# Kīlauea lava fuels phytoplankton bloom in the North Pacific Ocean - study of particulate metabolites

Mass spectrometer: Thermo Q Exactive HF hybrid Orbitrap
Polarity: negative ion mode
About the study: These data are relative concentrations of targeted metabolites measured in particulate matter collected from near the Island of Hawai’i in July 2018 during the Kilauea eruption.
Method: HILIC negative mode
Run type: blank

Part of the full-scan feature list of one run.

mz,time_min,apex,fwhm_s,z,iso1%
116.928,0.09,1.0e8,4,-,-
61.987,0.09,5.2e7,3,-,-
99.925,0.09,5.8e6,4,-,-
80.964,0.09,4.2e6,4,-,-
115.920,0.09,4.1e6,5,-,-
83.024,0.11,2.6e7,4,-,-
107.035,0.11,2.1e7,3,-,-
68.013,0.11,1.6e7,3,-,-
122.035,0.11,1.1e7,3,-,-
134.035,0.11,9.0e6,4,-,-
136.051,0.11,7.4e6,3,-,-
131.035,0.11,7.3e6,4,-,-
82.029,0.11,6.8e6,3,-,-
108.019,0.11,5.7e6,3,-,-
98.024,0.11,5.5e6,3,-,-
111.019,0.11,4.0e6,4,-,-
96.008,0.11,3.6e6,3,-,-
86.024,0.11,3.5e6,3,-,-
69.008,0.11,3.4e6,6,-,-
157.051,0.11,3.1e6,3,-,-
171.067,0.11,2.0e6,3,-,-
96.959,0.11,1.8e6,12,-,-
72.992,0.11,1.5e6,3,-,-
114.019,0.11,1.4e6,3,-,-
75.008,0.11,1.4e6,5,-,-
112.039,0.11,1.2e6,3,-,-
84.019,0.11,1.0e6,4,-,-
154.061,0.11,1.0e6,3,-,-
100.039,0.11,9.2e5,4,-,-
165.041,0.11,8.9e5,4,-,-
143.035,0.11,8.8e5,4,-,-
103.919,0.11,8.5e5,5,-,-
164.082,0.11,8.4e5,3,-,-
72.008,0.11,8.1e5,4,-,-
112.003,0.11,7.1e5,3,-,-
169.051,0.11,6.3e5,3,-,-
121.028,0.11,6.3e5,6,-,-
87.008,0.11,6.3e5,5,-,-
71.013,0.11,5.9e5,5,-,-
141.020,0.11,5.7e5,3,-,-
155.036,0.11,5.6e5,4,-,-
167.057,0.11,5.6e5,3,-,-
185.083,0.11,5.0e5,3,-,-
229.073,0.11,4.7e5,6,-,-
148.015,0.11,3.9e5,3,-,-
182.047,0.11,3.5e5,4,-,-
60.008,0.17,1.6e6,47,-,-
226.054,0.17,6.0e5,35,-,-
61.115,0.19,3.9e5,7,-,-
60.869,0.21,4.3e5,9,-,-
61.017,0.21,3.9e5,6,-,-
194.905,0.23,2.7e6,78,-,-
60.983,0.23,5.5e5,6,-,-
61.115,0.23,4.2e5,4,-,-
272.884,0.23,3.8e5,38,-,-
60.869,0.28,3.8e5,4,-,-
61.987,0.29,3.3e6,4,-,-
249.977,0.31,6.8e5,100,-,-
60.983,0.34,6.2e5,15,-,-
240.871,0.34,4.0e5,62,-,-
60.870,0.34,3.3e5,7,-,-
212.075,0.36,1.4e8,29,1,10
156.012,0.36,6.1e6,44,1,6
195.905,0.36,5.0e5,49,-,-
61.001,0.39,6.4e5,49,-,-
61.017,0.39,4.2e5,5,-,-
134.894,0.41,4.1e5,11,-,-
61.115,0.41,3.3e5,13,-,-
61.987,0.47,3.5e6,16,-,-
106.040,0.49,7.6e5,4,-,-
248.973,0.51,3.0e7,100,-,-
60.869,0.54,3.6e5,12,-,-
60.983,0.59,6.2e5,13,-,-
61.001,0.67,5.2e5,6,-,-
61.987,0.70,3.5e6,17,-,-
106.040,0.70,5.3e5,5,-,-
60.983,0.72,6.9e5,27,-,-
60.869,0.73,3.9e5,4,-,-
61.987,0.95,3.6e6,8,-,-
60.983,0.96,6.2e5,11,-,-
106.040,1.01,1.3e6,4,-,-
61.115,1.01,4.4e5,17,-,-
107.035,1.01,4.3e5,5,-,-
60.983,1.03,6.1e5,5,-,-
60.869,1.07,4.3e5,13,-,-
83.024,1.12,5.2e5,4,-,-
76.969,1.24,1.1e6,71,-,-
60.983,1.25,5.9e5,8,-,-
61.115,1.27,4.1e5,8,-,-
60.869,1.27,3.6e5,11,-,-
61.987,1.29,3.5e6,8,-,-
106.040,1.41,4.5e5,5,-,-
265.148,1.49,6.4e5,6,-,-
325.185,1.49,5.2e5,6,1,24
61.017,1.49,4.7e5,9,-,-
311.169,1.49,3.3e5,6,-,-
60.983,1.51,6.4e5,14,-,-
214.081,1.53,3.6e5,26,-,-
144.964,1.57,4.5e5,4,-,-
61.115,1.57,3.8e5,10,-,-
